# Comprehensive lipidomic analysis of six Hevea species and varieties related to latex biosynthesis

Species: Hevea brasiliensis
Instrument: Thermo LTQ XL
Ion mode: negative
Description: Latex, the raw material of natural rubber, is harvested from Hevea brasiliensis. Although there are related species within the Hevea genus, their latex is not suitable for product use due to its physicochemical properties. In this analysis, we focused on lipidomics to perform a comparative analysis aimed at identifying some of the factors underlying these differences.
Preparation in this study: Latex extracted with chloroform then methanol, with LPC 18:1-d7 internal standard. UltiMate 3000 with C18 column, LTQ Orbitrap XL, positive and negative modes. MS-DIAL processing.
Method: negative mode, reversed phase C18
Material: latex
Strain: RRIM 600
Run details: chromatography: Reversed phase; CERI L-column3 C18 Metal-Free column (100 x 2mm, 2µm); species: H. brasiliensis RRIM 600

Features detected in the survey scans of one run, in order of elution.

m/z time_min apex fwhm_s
695.5 16.89 1.8e4 25
383.4 16.97 1.0e4 16
715.2 16.97 3.4e3 72
305.1 17.07 1.9e3 26
585.3 17.10 1.3e4 16
767.6 17.16 4.0e3 24
1262.7 17.23 2.2e3 31
793.5 17.30 6.1e3 25
1254.8 17.35 1.4e4 13
915.6 17.35 1.2e4 10
1227.7 17.35 1.2e4 10
250.2 17.35 2.2e3 61
1191.8 17.41 5.3e3 22
806.2 17.41 3.2e3 75
987.6 17.62 8.5e3 13
250.2 17.62 2.0e3 16
671.5 17.68 9.7e3 25
485.3 17.68 4.7e3 101
729.2 17.68 2.5e3 25
854.6 17.73 3.1e3 15
786.6 17.80 1.8e4 16
776.5 17.80 1.1e4 16
740.6 17.80 9.6e3 16
803.6 17.80 9.1e3 16
250.2 17.80 3.4e3 27
782.5 17.80 3.4e3 21
697.5 17.87 4.0e4 27
765.5 17.87 5.3e3 24
501.1 17.94 1.1e4 41
425.1 18.01 4.1e3 50
249.1 18.04 1.7e4 188
1262.7 18.04 2.6e3 115
791.2 18.14 2.7e3 21
955.6 18.26 2.3e3 23
642.1 18.32 2.9e3 66
789.2 18.45 1.3e4 126
805.2 18.45 5.6e3 78
795.6 18.48 7.1e3 13
411.4 18.48 2.8e3 11
1173.8 18.53 1.4e4 14
